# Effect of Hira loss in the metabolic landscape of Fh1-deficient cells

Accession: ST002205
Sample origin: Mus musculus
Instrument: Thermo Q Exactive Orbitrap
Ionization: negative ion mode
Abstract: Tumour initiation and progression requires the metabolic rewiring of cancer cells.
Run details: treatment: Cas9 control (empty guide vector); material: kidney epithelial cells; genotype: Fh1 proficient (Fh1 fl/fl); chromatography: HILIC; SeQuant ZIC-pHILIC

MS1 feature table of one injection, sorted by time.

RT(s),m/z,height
153,328.156,3.8e5
153,194.119,3.6e5
153,832.609,3.3e5
153,342.135,3.0e5
153,874.619,2.6e5
153,325.185,2.5e5
153,83.025,2.5e5
153,830.592,2.4e5
153,794.553,2.1e5
153,449.179,2.1e5
153,294.180,2.0e5
153,130.931,2.0e5
153,424.210,2.0e5
153,801.578,1.8e5
153,761.547,1.6e5
153,198.955,1.5e5
153,267.110,1.3e5
153,834.587,1.3e5
153,735.531,1.3e5
153,766.526,1.3e5
153,158.912,1.3e5
153,163.040,1.2e5
153,314.141,1.2e5
153,744.566,1.2e5
153,828.575,1.1e5
153,339.201,1.0e5
153,135.945,1.0e5
153,749.543,9.9e4
153,873.607,9.9e4
153,827.594,9.8e4
153,99.020,9.8e4
153,868.573,9.5e4
153,776.546,9.0e4
153,858.624,8.9e4
153,208.098,8.8e4
153,91.178,8.7e4
153,616.473,8.5e4
153,845.576,8.3e4
154,225.077,1.1e6
154,227.093,9.0e5
154,584.359,7.4e5
154,582.343,7.3e5
154,252.136,5.1e5
154,242.177,5.0e5
154,152.072,4.7e5
154,480.311,4.5e5
154,210.078,4.2e5
154,464.316,3.7e5
154,351.146,2.2e5
154,270.099,1.8e5
154,210.114,1.4e5
155,162.903,1.1e6
155,117.056,1.1e6
155,224.093,9.6e5
155,211.062,9.4e5
155,621.306,8.3e5
155,123.902,8.2e5
155,153.072,8.0e5
155,254.104,7.4e5
155,265.149,7.4e5
155,157.087,7.2e5
155,243.088,6.7e5
155,123.057,6.6e5
155,170.082,6.1e5
155,260.130,6.0e5
155,131.071,5.9e5
155,110.025,5.8e5
155,185.046,5.8e5
155,159.066,5.8e5
155,205.051,5.6e5
155,114.020,4.6e5
155,224.791,4.4e5
155,201.077,4.1e5
155,143.072,3.9e5
155,99.056,3.5e5
155,151.040,3.4e5
155,145.051,3.2e5
155,125.036,3.2e5
155,111.045,3.1e5
155,79.955,2.5e5
155,127.040,2.0e5
155,99.009,2.0e5
155,161.082,1.9e5
155,187.098,1.8e5
155,344.151,1.8e5
155,234.158,1.7e5
155,317.125,1.7e5
155,197.083,1.7e5
155,196.098,1.6e5
155,258.114,1.5e5
155,125.061,1.3e5
155,134.895,1.1e5
155,149.061,1.1e5
155,139.077,8.7e4
156,106.041,1.0e6
156,85.029,7.5e5
156,156.067,6.1e5
156,107.036,5.3e5
156,187.061,4.4e5
156,132.057,4.3e5
156,134.061,3.4e5
156,147.067,3.2e5
156,215.093,2.8e5
156,158.083,2.6e5
156,203.057,2.6e5
156,154.051,2.1e5
156,100.041,2.0e5
156,504.193,2.0e5
156,237.092,8.4e4
157,137.036,4.1e5
157,357.049,3.0e5
157,125.900,1.8e5
157,172.062,1.1e5
159,133.992,7.9e5
159,352.157,6.9e5
159,217.120,4.2e5
159,136.041,1.7e5
159,258.146,1.6e5
159,99.045,1.2e5
159,110.000,1.0e5
159,143.916,9.0e4
159,282.099,8.3e4
159,503.208,8.3e4
160,150.056,8.4e5
160,344.131,4.5e5
160,201.088,4.3e5
160,350.018,2.2e5
160,379.155,1.8e5
160,138.056,1.8e5
160,158.046,1.5e5
160,167.054,9.8e4
161,297.110,3.9e5
161,105.936,2.3e5
161,103.040,2.1e5
161,267.092,1.8e5
161,194.046,1.5e5
161,338.173,1.1e5
163,93.035,1.0e6
163,159.030,2.9e5
164,87.045,1.1e6
164,204.067,4.2e5
164,356.111,1.7e5
164,290.064,1.3e5
164,221.094,9.2e4
166,172.958,7.5e5
166,255.089,2.8e5
166,206.047,2.1e5
166,167.852,1.4e5
166,154.948,1.3e5
166,110.072,1.0e5
167,377.143,2.4e5
168,252.088,3.4e5
168,186.041,2.1e5
168,118.051,1.8e5
169,125.900,1.4e5
170,129.039,1.0e6
170,86.025,1.6e5
170,112.041,1.6e5
171,103.999,8.0e5
171,358.119,1.2e5
173,111.020,1.2e6
173,318.029,1.1e5
173,456.237,1.1e5
174,179.035,1.1e6
174,392.070,6.9e5
174,300.028,4.8e5
174,298.030,4.3e5
174,322.078,3.6e5
174,88.040,2.5e5
174,107.050,2.0e5
174,429.192,1.9e5
174,146.083,1.7e5
174,321.081,1.1e5
174,457.220,1.1e5
174,219.102,1.1e5
174,178.816,1.0e5
175,154.037,4.3e5
175,400.055,2.2e5
175,107.934,1.1e5
175,251.068,1.0e5
175,219.165,9.1e4
176,128.030,1.8e5
177,277.018,4.2e5
178,85.029,3.6e5
180,144.030,2.7e5
180,175.061,1.7e5
180,249.063,1.5e5
180,79.956,9.4e4
181,103.999,9.7e5
181,180.034,3.6e5
181,107.036,3.5e5
181,250.037,1.1e5
182,128.030,2.5e5
182,180.042,2.1e5
182,155.002,1.9e5
182,78.919,1.8e5
182,128.042,1.1e5
183,303.001,2.3e5
183,203.104,1.9e5
183,125.900,1.0e5
